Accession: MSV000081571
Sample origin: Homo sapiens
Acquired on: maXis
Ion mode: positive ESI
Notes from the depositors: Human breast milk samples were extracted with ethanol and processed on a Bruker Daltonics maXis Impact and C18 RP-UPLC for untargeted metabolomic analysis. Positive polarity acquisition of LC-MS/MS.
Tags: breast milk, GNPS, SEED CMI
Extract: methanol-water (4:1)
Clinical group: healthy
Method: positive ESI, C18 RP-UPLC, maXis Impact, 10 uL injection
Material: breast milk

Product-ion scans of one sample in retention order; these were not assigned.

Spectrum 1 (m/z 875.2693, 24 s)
        mass    Intensity
     362.097          100
     533.154           11
     363.100            7
     533.655            5
     353.093            4
     364.094            2
     281.072            2

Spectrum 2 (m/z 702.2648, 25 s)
        mass    Intensity
     362.097          100
     163.060           42
     325.112           17
     365.106           17
     353.092           16
     145.049           15
     272.064           10
     281.070            5
     363.098            5
     343.122            5

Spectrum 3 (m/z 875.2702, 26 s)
        mass    Intensity
     362.096          100
     533.154           12
     363.099            8
     533.657            5
     353.092            5

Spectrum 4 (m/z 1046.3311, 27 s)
        mass    Intensity
     362.097          100
     533.154           42
     533.654           19
     365.106           15
     363.099            6
     534.156            6
     325.111            5
     163.059            5
     343.127            4
     364.100            3

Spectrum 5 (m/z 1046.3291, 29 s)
        mass    Intensity
     362.098          100
     533.154           37
     365.107           20
     533.656           17
     363.099            7
     325.114            6
     534.157            4
     163.059            4
     364.095            3
     343.126            3

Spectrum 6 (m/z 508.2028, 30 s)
        mass    Intensity
     120.081          100
     166.086           55
     365.110            8
     121.083            8
     149.059            6
     191.038            5
     167.091            5
     131.050            4
     127.041            3
     261.026            2

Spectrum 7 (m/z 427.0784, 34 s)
        mass    Intensity
     279.038          100
     261.028           47
     170.998           27
     203.024           23
     185.014           20
     237.030           17
     158.997           16
     161.010           14
     177.012           12
     219.014           11

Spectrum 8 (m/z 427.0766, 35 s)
        mass    Intensity
     279.038          100
     261.026           67
     219.019           35
     237.026           30
     189.010           28
     201.005           15
     161.019           12
     321.045           11
     194.995           11
     213.009           11

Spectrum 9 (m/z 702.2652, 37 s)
        mass    Intensity
     362.097          100
     163.060           38
     365.106           28
     353.094           19
     325.112           12
     272.064           11
     145.051           11
     281.071            7
     191.041            5
     343.123            5

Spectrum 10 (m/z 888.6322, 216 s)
        mass    Intensity
     286.176          100
     287.176           19
     211.146           18
     120.081           14
     219.116           14
     129.105           12
     191.120           10
     201.087            9
     774.410            9
     184.157            7

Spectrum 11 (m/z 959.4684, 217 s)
        mass    Intensity
     286.176          100
     211.145           25
     183.149           21
     287.181           13
     858.901            6
     189.124            5
     385.245            5
     858.406            4
     288.177            4
     858.644            3

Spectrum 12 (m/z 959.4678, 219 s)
        mass    Intensity
     286.177          100
     211.146           31
     183.150           26
     189.125           12
     287.180            9
     858.921            6
     385.245            6
     830.639            4
     212.150            4
     184.154            4

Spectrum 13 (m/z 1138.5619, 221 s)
        mass    Intensity
     286.176          100
     183.147           23
     287.185           17
     211.141           16
    1009.744            8
     967.723            8
     967.221            7
     880.195            7
     197.132            7
    1010.255            7

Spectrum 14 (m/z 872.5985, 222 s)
        mass    Intensity
     286.175          100
     157.133           49
     211.143           33
     183.150           16
     185.127           12
      86.097           12
     129.101            9
     244.093            8
     287.181            7
     189.124            7

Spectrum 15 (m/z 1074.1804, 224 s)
        mass    Intensity
     286.177          100
     287.180           30
     211.144           22
     183.151           20
     940.781            8
     845.734            8
     385.243            7
     244.089            7
     902.405            7
     856.463            7

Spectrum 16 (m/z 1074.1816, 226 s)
        mass    Intensity
     286.174          100
     183.148           32
     211.144           24
     287.179           18
     940.107            8
     979.115            8
      86.096            7
     845.734            6
     189.131            6
     946.446            5

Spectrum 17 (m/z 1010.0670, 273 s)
        mass    Intensity
     205.119          100
     280.163           94
     325.189           90
     862.473           80
     197.128           74
     622.394           67
     426.235           65
     572.330           63
     169.133           60
     396.226           58

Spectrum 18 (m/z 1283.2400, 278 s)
        mass    Intensity
     226.118          100
    1136.105           95
     367.234           82
    1135.603           77
     453.245           75
     410.239           70
     183.149           69
     340.164           59
     473.242           56
     318.145           55

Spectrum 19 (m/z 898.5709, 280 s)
        mass    Intensity
     226.119          100
     211.143           48
     268.165           38
     183.149           35
     245.129           33
     115.086           31
     227.102           31
     136.076           29
     410.240           29
     340.170           28

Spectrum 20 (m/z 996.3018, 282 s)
        mass    Intensity
     211.143          100
     226.119           88
     410.241           59
     183.150           58
     268.166           53
     473.240           53
     318.144           42
     169.095           42
     776.465           40
     340.166           40

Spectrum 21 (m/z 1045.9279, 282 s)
        mass    Intensity
     226.119          100
     183.150           65
     268.166           60
     367.232           59
     473.237           58
     410.242           57
     211.143           50
     776.464           39
     566.331           37
     453.250           36

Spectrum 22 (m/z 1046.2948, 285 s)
        mass    Intensity
     226.118          100
     136.074           69
     217.133           46
     473.239           40
     211.144           39
     245.127           38
     410.239           36
     183.149           31
    1037.539           31
     233.130           28

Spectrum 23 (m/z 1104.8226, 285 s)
        mass    Intensity
     226.118          100
     410.237           83
     340.159           77
     183.149           73
    1072.060           72
    1072.560           71
     211.146           70
    1071.565           68
     268.165           60
     473.240           60

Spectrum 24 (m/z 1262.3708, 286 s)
        mass    Intensity
     226.119          100
     367.234           85
    1072.054           85
     183.148           75
     211.145           72
    1071.563           70
     410.240           70
     465.214           68
     578.293           64
     340.158           59

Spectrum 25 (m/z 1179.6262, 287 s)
        mass    Intensity
     226.119          100
     211.143           75
     268.166           73
     183.148           69
     367.232           55
     578.298           47
     340.163           43
    1072.058           42
     480.315           40
    1071.559           40

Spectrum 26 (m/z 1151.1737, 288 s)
        mass    Intensity
     226.118          100
     410.241           78
     473.239           74
     211.144           68
     183.148           63
     340.162           59
     584.302           55
     268.166           52
     245.129           51
     318.146           50

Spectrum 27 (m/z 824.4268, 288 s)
        mass    Intensity
     226.118          100
     227.101           46
     211.144           34
     183.148           31
     268.170           29
     410.241           29
     340.183           26
     340.166           26
     217.136           26
     120.079           24

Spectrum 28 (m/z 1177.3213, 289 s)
        mass    Intensity
     226.120          100
     268.166           73
     211.144           70
     183.150           40
     410.242           36
    1072.057           35
    1072.568           33
     340.165           32
    1071.566           31
     473.243           29

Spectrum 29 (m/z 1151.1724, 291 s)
        mass    Intensity
     226.119          100
     410.238           73
     584.306           72
     211.145           69
     183.150           68
     340.164           46
     473.240           44
     367.236           42
     584.810           41
     245.129           40

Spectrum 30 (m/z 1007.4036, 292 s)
        mass    Intensity
     226.121          100
     183.148           42
     473.235           38
     367.234           37
     211.144           34
     245.127           32
     340.163           29
     453.245           25
     198.125           25
     410.241           20

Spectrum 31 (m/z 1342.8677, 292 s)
        mass    Intensity
     226.119          100
     268.163           90
     465.213           87
     473.242           75
     453.248           71
     410.242           67
     480.321           66
     211.145           66
     340.162           65
     566.330           58

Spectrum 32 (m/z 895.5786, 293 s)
        mass    Intensity
     226.119          100
     211.145           31
     340.167           30
     183.149           30
     268.166           28
     584.306           25
     227.105           24
     136.077           23
     600.263           23
     233.126           22

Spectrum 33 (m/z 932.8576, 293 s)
        mass    Intensity
     226.120          100
     211.145           55
     183.148           45
     169.097           41
     473.239           37
     584.304           35
     410.241           33
     244.167           31
     268.166           30
     340.167           28

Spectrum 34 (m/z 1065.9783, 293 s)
        mass    Intensity
     410.240          100
     183.149           87
     584.307           82
     473.239           59
     226.119           56
     211.145           52
     578.300           46
     344.194           43
     367.238           40
     677.392           37

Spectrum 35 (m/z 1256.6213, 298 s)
        mass    Intensity
     226.118          100
     436.251           46
     211.146           36
     183.148           35
     323.172           23
     624.364           17
     437.259           16
     473.235           15
     511.290           15
     410.237           14

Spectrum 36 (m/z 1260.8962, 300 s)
        mass    Intensity
     226.119          100
     211.144           64
     436.253           57
     183.150           44
     323.173           42
     198.121           27
     598.303           26
     624.371           25
     226.155           24
     453.252           24

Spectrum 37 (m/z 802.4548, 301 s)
        mass    Intensity
     226.118          100
     183.149           57
     211.145           53
     323.173           27
     217.133           24
     640.374           23
     354.179           22
     198.125           22
     226.155           22
     507.222           22

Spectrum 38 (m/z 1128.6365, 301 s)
        mass    Intensity
     226.119          100
     211.145           63
     183.149           51
     436.257           50
     470.246           36
     327.167           29
     323.171           29
     598.298           26
     354.176           26
     217.137           25

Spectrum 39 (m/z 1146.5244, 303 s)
        mass    Intensity
     226.119          100
     436.256           37
     211.146           36
     183.147           30
     323.172           26
     245.129           21
     367.233           20
     169.133           18
     453.243           17
     410.241           16

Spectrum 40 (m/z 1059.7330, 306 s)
        mass    Intensity
     226.119          100
     183.150           72
     211.144           67
     436.258           36
     198.124           31
     453.245           28
     340.163           27
     323.174           26
     598.303           23
     410.239           23

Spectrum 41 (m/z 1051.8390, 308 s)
        mass    Intensity
     226.118          100
     183.149           45
     211.144           44
     203.122           38
     323.170           30
     436.257           30
     453.244           23
     624.368           22
     198.123           20
     197.127           20

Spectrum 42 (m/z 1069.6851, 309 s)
        mass    Intensity
     226.118          100
     183.149           45
     211.144           43
     640.377           43
     624.369           32
     436.256           32
     323.172           28
     511.286           27
     327.165           27
     598.301           20

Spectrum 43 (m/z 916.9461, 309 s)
        mass    Intensity
     226.118          100
     183.149           54
     211.143           42
     624.369           37
     640.374           37
     323.172           30
     354.176           30
     436.254           26
     169.133           22
     507.223           22

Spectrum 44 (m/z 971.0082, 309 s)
        mass    Intensity
     226.118          100
     211.145           57
     183.149           48
     203.121           36
     197.129           34
     323.169           34
     354.178           32
     436.251           28
     624.370           27
     507.222           24

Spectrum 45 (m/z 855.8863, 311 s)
        mass    Intensity
     226.119          100
     183.149           56
     323.173           42
     354.181           30
     226.154           30
     624.373           26
     436.255           26
     198.124           24
     453.246           23
     211.142           21

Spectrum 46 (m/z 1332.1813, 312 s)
        mass    Intensity
     226.119          100
     268.130           66
     286.141           55
     381.214           49
     399.225           47
     436.254           41
     211.146           38
     183.150           28
     323.172           23
     511.285           22

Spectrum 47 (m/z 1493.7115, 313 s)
        mass    Intensity
     226.120          100
     436.255           92
     268.130           70
     381.213           62
     399.224           52
     286.141           52
     511.285           38
     624.371           33
    1293.372           33
     327.165           27

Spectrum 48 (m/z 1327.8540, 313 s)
        mass    Intensity
     226.119          100
     436.254           57
     381.213           55
     286.139           49
     399.223           45
     183.150           42
     323.171           41
     268.127           39
     598.303           34
     624.371           30

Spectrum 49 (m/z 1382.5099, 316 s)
        mass    Intensity
    1363.729          100
    1364.739           66
     410.240           59
     244.165           56
     367.232           54
     578.301           54
     736.365           49
     268.166           45
     183.151           44
     682.362           41

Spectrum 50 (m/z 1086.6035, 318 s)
        mass    Intensity
     226.120          100
     211.143           42
     183.148           38
     399.221           36
     268.130           35
     381.215           29
     624.367           29
     598.300           27
     436.259           26
     286.138           26

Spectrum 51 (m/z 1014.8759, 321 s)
        mass    Intensity
     226.118          100
     183.151           59
     436.258           37
     211.145           33
     354.171           29
     511.290           29
     169.132           29
     323.170           24
     249.165           24
     227.119           24

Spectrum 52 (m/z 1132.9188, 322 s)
        mass    Intensity
     226.120          100
     211.142           47
     183.150           45
     136.074           41
     410.236           41
     453.246           41
     169.135           36
     436.258           35
     198.123           31
     323.174           26

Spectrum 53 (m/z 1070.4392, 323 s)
        mass    Intensity
     226.119          100
     211.145           62
     183.148           62
     323.171           43
     410.241           40
     436.250           29
     453.253           25
     327.167           25
     354.178           24
     169.134           23

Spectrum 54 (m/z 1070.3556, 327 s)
        mass    Intensity
     226.118          100
     183.150           42
     211.144           26
     323.173           26
     436.253           26
     354.178           21
     198.124           20
     339.203           19
     566.324           18
     624.373           17

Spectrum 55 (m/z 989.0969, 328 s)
        mass    Intensity
     226.118          100
     211.145           60
     183.151           48
     323.169           41
     197.131           26
     598.300           26
     129.101           25
     507.221           24
     470.242           24
     228.135           21

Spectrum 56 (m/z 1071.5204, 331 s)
        mass    Intensity
     226.117          100
     211.141           56
     183.147           44
     640.370           39
     323.176           36
     354.180           35
     624.367           27
     511.300           25
     110.073           25
     355.183           24

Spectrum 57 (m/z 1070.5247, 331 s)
        mass    Intensity
     226.120          100
     183.146           60
     211.145           45
     169.133           40
     354.179           36
     323.170           34
     436.257           31
     640.385           29
     198.123           28
     408.260           28

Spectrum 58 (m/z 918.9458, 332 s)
        mass    Intensity
     226.119          100
     183.149           47
     211.143           29
     354.176           29
     327.165           25
     507.223           25
     323.178           25
     697.365           25
     226.155           24
     640.376           22

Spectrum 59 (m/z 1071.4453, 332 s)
        mass    Intensity
     226.118          100
     183.150           55
     211.144           32
     436.255           21
     323.172           21
     640.376           20
     640.880           19
     862.477           18
     242.148           18
     261.125           17

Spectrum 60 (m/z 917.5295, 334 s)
        mass    Intensity
     226.119          100
     183.148           49
     211.144           37
     323.172           32
     354.174           31
     753.438           29
     327.164           28
     355.177           27
     598.303           26
     584.334           25

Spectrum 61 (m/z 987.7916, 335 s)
        mass    Intensity
     226.122          100
     183.151           65
     211.145           43
     436.257           34
     339.202           33
     624.379           29
     470.244           26
     198.123           25
     354.184           24
     453.243           24

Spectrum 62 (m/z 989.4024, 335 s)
        mass    Intensity
     226.118          100
     183.149           58
     211.146           54
     507.224           37
     327.165           29
     436.252           26
     485.241           22
     533.307           22
     325.186           21
     233.126           21

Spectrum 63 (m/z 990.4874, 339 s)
        mass    Intensity
     226.119          100
     198.124           48
     211.142           44
     624.371           39
     453.252           30
     183.149           29
     217.133           28
     436.256           27
     226.155           26
     260.105           24

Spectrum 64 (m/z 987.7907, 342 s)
        mass    Intensity
     226.122          100
     183.155           44
     354.178           32
     227.123           28
     211.141           26
     640.379           23
     640.872           23
     323.175           20
     625.381           20
     339.217           15

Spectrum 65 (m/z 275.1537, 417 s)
        mass    Intensity
     275.150          100
     257.141           22
     239.129           15
     240.131            9
     207.119            4
     165.046            4
     259.162            4
     248.957            4
     184.952            4
     241.158            4

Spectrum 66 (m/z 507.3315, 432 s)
        mass    Intensity
     507.331          100
     461.264           17
     303.182           12
     359.218            9
     199.006            8
     481.827            8
     351.002            7
     267.163            7
     344.844            7
     312.978            6

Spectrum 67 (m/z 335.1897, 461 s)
        mass    Intensity
     317.180          100
     335.190           89
     140.984           17
     318.179           16
     174.988           12
     331.135           11
     166.997            9
     131.001            9
     170.995            8
     227.042            8

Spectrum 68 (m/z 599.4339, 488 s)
        mass    Intensity
     337.206          100
     355.214           28
     338.212           24
     319.193           19
     320.200            4
     360.220            4
     337.164            4
     356.204            3
     373.251            3
     337.261            2

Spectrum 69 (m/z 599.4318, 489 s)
        mass    Intensity
     337.205          100
     355.215           20
     338.209           16
     319.196           15
     356.222            7
     320.196            5
     339.235            3
     321.227            2
     432.305            2
     133.977            2

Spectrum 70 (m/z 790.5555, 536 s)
        mass    Intensity
     184.074          100
     603.532           24
     604.537           14
     185.077           10
     605.549            5
     186.078            3
     341.305            2
     606.555            2
     124.999            2

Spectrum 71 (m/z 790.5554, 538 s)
        mass    Intensity
     184.073          100
     603.533           28
     604.537           17
     605.544           12
     185.077           10
     123.115            3
     125.003            3
     606.554            3
     653.566            2
     788.521            2

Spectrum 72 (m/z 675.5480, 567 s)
        mass    Intensity
     184.073          100
      86.097           16
     366.120            8
     675.547            7
     281.136            7
     365.113            7
     489.953            5

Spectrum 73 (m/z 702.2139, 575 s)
        mass    Intensity
     355.071          100
     299.062           76
     359.028           47
     223.066           46
     339.294           43
     184.074           31
     225.043           29
     429.088           26
     167.060           22
     285.009           21

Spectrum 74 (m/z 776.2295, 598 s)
        mass    Intensity
     355.071          100
     299.062           74
     359.028           58
     356.069           51
     285.012           32
     223.063           32
     429.090           30
     300.060           27
     371.099           23
     281.052           19

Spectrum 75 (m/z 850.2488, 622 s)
        mass    Intensity
     355.071          100
     429.093           46
     299.064           44
     359.030           41
     371.099           40
     356.072           29
     223.065           27
     373.087           23
     357.067           23
     430.090           17

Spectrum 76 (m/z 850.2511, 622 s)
        mass    Intensity
     355.072          100
     359.030           45
     299.062           29
     223.063           22
     356.071           18
     429.089           14
     372.101           12
     371.102           12
     285.010           12
     281.051           11
